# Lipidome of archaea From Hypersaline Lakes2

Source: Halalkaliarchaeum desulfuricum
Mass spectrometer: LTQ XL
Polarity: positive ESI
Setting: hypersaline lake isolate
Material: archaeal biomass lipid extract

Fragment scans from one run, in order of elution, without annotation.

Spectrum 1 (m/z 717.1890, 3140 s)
221.209 28
229.831 22
295.838 14
309.310 20
326.385 14
355.026 23
356.156 19
377.837 21
582.445 36
591.231 100
629.210 15
673.369 23
693.954 13
695.020 15

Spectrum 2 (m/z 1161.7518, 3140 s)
537.317 13
538.498 11
602.380 33
603.528 14
638.583 12
689.437 20
1067.286 10
1087.560 22
1089.826 12
1115.853 26
1130.288 25
1133.271 100
1134.040 40
1135.030 10

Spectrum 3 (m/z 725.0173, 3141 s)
177.199 19
221.197 29
229.767 18
265.169 19
273.895 23
355.944 29
377.711 21
385.255 19
399.947 21
591.213 100
673.291 31
695.813 21
716.006 28
717.104 25

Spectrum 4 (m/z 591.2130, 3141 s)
207.786 45
230.163 37
243.932 31
251.795 100
287.106 20
353.394 39
437.473 27
470.986 21
492.919 25
502.604 48
547.267 60
569.391 25
573.534 47
582.570 96

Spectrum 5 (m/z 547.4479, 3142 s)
133.053 100
177.080 86
221.065 41
265.121 41
309.342 36
327.272 16
353.251 41
397.249 22
415.475 17
441.360 23
459.402 61
460.435 14
503.469 64
529.397 23

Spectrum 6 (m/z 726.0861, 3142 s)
177.175 12
221.133 17
251.735 14
265.080 14
273.719 10
309.206 10
356.006 11
385.359 11
591.304 64
673.308 17
694.833 13
708.727 11
716.230 53
717.215 100

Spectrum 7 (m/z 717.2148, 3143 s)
251.817 26
265.237 13
273.855 22
282.275 14
295.688 36
354.699 18
377.895 12
397.408 14
398.433 17
529.219 11
582.030 12
590.992 100
591.634 47
672.608 32

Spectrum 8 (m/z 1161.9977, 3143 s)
537.280 5
602.398 22
603.420 8
689.449 8
881.426 5
1087.869 14
1090.031 9
1115.883 15
1127.826 5
1129.590 9
1130.355 6
1132.782 10
1133.600 100
1141.338 6

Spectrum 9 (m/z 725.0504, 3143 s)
177.117 28
221.182 41
265.282 32
309.250 27
341.281 33
377.997 33
400.040 33
590.875 100
591.687 74
673.283 44
694.976 35
708.856 26
716.260 82
717.164 62

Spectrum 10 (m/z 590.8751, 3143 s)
199.195 26
221.228 40
240.202 28
243.248 45
251.799 100
273.787 59
317.351 30
397.264 35
529.396 29
546.926 73
547.530 47
560.765 35
569.011 71
582.475 95

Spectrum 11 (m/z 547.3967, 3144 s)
177.138 100
221.228 43
265.266 43
309.268 51
327.291 17
353.317 46
397.295 31
415.377 22
441.301 35
459.313 65
460.333 16
503.383 83
504.345 18
529.336 25

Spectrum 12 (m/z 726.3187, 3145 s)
177.204 10
221.184 10
251.858 12
265.244 11
309.291 10
378.009 14
400.125 13
590.981 34
591.638 30
695.243 12
696.485 10
716.024 62
716.885 100
717.704 51
